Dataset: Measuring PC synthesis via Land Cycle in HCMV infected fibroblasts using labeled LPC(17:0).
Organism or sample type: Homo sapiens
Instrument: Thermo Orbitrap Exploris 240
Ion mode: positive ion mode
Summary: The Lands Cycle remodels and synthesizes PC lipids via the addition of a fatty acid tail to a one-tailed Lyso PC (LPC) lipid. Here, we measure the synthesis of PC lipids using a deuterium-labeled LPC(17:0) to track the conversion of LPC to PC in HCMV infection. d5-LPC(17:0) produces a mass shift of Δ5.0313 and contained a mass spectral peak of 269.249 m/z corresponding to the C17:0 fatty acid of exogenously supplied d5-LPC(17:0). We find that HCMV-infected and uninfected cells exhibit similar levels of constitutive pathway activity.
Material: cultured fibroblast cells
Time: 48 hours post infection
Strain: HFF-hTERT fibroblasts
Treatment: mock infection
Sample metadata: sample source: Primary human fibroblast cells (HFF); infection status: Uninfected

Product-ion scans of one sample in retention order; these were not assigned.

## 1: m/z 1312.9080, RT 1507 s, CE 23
|peak_mz|INTENSITY|
|:-:|:-:|
|358.869|100|
|502.993|99|
|487.977|95|
|277.969|95|
|1120.229|94|
|749.957|91|
|173.908|85|
|1225.721|85|
|616.190|81|
|228.972|81|

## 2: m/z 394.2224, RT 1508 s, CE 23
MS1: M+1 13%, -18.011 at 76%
|peak_mz|INTENSITY|
|:-:|:-:|
|286.705|100|
|228.972|98|
|143.147|84|
|203.965|84|
|137.910|82|

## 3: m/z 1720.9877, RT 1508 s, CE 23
|peak_mz|INTENSITY|
|:-:|:-:|
|624.228|100|
|192.706|96|
|157.778|91|
|204.540|86|
|347.826|85|
|188.308|85|
|318.870|84|
|302.071|82|
|191.765|81|

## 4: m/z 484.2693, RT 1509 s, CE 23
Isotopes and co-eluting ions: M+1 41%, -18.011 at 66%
|peak_mz|INTENSITY|
|:-:|:-:|
|484.275|100|
|228.971|51|
|228.959|40|
|287.135|34|
|84.877|33|
|426.949|32|
|55.933|30|
|418.930|28|
|59.983|27|
|290.110|27|

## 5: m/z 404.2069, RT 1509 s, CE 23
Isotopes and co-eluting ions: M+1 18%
|peak_mz|INTENSITY|
|:-:|:-:|
|202.089|100|
|208.774|53|
|77.074|48|
|71.876|48|
|55.024|47|

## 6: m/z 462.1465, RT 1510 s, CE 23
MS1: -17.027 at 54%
|peak_mz|INTENSITY|
|:-:|:-:|
|326.348|100|
|60.092|97|
|262.172|97|
|446.892|94|
|240.226|90|
|270.259|88|

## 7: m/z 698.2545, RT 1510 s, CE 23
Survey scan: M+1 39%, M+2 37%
|peak_mz|INTENSITY|
|:-:|:-:|
|288.618|100|
|321.990|87|

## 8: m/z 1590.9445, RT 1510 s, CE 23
|peak_mz|INTENSITY|
|:-:|:-:|
|228.966|100|
|853.981|16|
|305.549|14|
|1155.473|14|
|608.152|14|
|276.608|13|
|173.313|12|

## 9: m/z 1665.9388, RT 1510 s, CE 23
|peak_mz|INTENSITY|
|:-:|:-:|
|202.089|100|
|187.547|71|
|557.996|58|
|1076.930|58|
|496.208|57|
|194.044|56|
|1093.671|55|
|273.575|55|
|579.830|54|
|479.486|51|
|271.968|50|
|353.093|50|
|302.771|50|
|197.432|50|

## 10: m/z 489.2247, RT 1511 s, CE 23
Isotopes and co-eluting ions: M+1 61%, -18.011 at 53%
|peak_mz|INTENSITY|
|:-:|:-:|
|489.225|100|
|418.994|6|
|182.797|5|
|265.925|4|
|398.940|4|
|108.894|4|
|266.940|4|
|67.089|4|
|121.994|4|

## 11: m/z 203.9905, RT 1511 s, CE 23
|peak_mz|INTENSITY|
|:-:|:-:|
|203.991|100|
|202.089|27|
|112.009|13|

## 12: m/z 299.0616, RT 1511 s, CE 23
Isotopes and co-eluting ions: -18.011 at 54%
|peak_mz|INTENSITY|
|:-:|:-:|
|225.128|100|
|228.962|84|
|206.066|78|
|64.026|72|
|209.008|72|
|94.928|71|
|172.787|66|
|78.015|66|

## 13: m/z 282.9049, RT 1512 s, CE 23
|peak_mz|INTENSITY|
|:-:|:-:|
|228.972|100|
|81.990|38|
|63.039|37|
|52.072|35|
|130.032|35|
|64.094|35|
|78.093|35|

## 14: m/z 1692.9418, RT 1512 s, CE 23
|peak_mz|INTENSITY|
|:-:|:-:|
|711.892|100|
|1553.144|99|
|308.014|93|
|153.762|93|
|1437.979|91|
|581.661|88|
|378.789|87|
|152.156|84|
|424.624|83|
|196.645|81|

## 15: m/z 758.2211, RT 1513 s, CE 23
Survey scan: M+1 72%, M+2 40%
|peak_mz|INTENSITY|
|:-:|:-:|
|299.062|100|
|429.089|60|
|415.037|55|
|359.028|49|
|503.107|49|
|355.070|41|
|281.051|39|
|239.095|22|
|221.084|17|
|341.018|13|
|228.965|11|
|758.219|9|
|149.045|9|
|369.122|9|

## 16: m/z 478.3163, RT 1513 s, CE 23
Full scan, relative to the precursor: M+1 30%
|peak_mz|INTENSITY|
|:-:|:-:|
|228.964|100|
|162.172|69|
|112.087|64|
|168.967|63|
|227.064|61|
|57.888|60|
|143.983|56|

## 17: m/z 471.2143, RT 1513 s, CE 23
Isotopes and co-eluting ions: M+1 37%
|peak_mz|INTENSITY|
|:-:|:-:|
|471.214|100|
|228.964|78|
|420.380|24|
|433.395|21|
|448.442|19|
|417.430|19|
|181.925|18|
|284.212|18|
|308.679|18|
|51.012|18|
|53.938|18|

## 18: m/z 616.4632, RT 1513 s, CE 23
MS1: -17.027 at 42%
|peak_mz|INTENSITY|
|:-:|:-:|
|202.089|100|
|214.214|67|
|159.151|65|
|435.078|63|
|341.401|62|
|279.809|61|
|160.924|60|

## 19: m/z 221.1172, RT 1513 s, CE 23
|peak_mz|INTENSITY|
|:-:|:-:|
|221.117|100|
|90.977|21|
|202.089|9|
|180.926|5|
|122.109|5|
|165.056|4|
|139.158|4|

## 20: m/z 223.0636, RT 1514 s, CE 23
|peak_mz|INTENSITY|
|:-:|:-:|
|223.064|100|
|151.983|13|

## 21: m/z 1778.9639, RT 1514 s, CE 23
|peak_mz|INTENSITY|
|:-:|:-:|
|228.961|100|
|1603.862|76|
|1771.326|75|
|985.940|70|
|1200.537|66|
|267.377|64|
|249.003|63|
|159.850|61|
|734.135|61|
|238.133|58|

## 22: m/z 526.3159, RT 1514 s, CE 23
|peak_mz|INTENSITY|
|:-:|:-:|
|67.898|100|
|414.236|100|
|507.792|100|
|168.975|100|
|60.999|98|
|82.868|96|
|128.034|89|

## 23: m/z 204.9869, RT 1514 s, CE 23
|peak_mz|INTENSITY|
|:-:|:-:|
|204.987|100|
|88.978|18|
|84.899|9|

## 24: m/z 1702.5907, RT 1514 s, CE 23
|peak_mz|INTENSITY|
|:-:|:-:|
|644.717|100|
|291.794|91|
|296.387|83|
|295.476|81|

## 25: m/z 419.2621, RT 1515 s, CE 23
|peak_mz|INTENSITY|
|:-:|:-:|
|202.078|100|
|223.053|19|
|216.081|19|
|60.724|18|
|183.532|18|
|108.631|17|
|258.518|17|
|226.732|17|
|91.556|17|
|67.220|16|

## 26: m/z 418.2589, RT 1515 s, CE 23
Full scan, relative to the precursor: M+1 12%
|peak_mz|INTENSITY|
|:-:|:-:|
|202.078|100|
|203.087|29|
|228.971|24|
|198.816|24|
|241.745|20|
|53.970|19|
|128.887|17|
|194.077|17|

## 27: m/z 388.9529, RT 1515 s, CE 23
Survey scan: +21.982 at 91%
|peak_mz|INTENSITY|
|:-:|:-:|
|202.077|100|
|228.962|17|
|272.167|17|
|112.991|16|
|352.417|15|
|65.882|15|
|131.114|14|
|152.860|14|

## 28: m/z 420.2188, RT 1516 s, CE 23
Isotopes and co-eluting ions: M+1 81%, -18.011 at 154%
|peak_mz|INTENSITY|
|:-:|:-:|
|202.077|100|
|382.780|20|
|106.606|20|
|146.539|20|
|92.473|19|
|56.304|19|
|101.248|18|
|60.619|17|
|221.527|17|
|51.146|16|

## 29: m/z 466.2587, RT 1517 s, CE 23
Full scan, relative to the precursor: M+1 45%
|peak_mz|INTENSITY|
|:-:|:-:|
|202.078|100|
|228.965|29|
|203.083|21|
|431.951|20|
|224.052|20|
|160.201|18|
|450.800|17|
|180.904|16|
|170.921|15|

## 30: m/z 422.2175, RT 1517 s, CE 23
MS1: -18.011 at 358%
|peak_mz|INTENSITY|
|:-:|:-:|
|202.078|100|
|96.080|25|
|228.965|24|
|301.335|22|
|189.783|20|
|162.061|20|
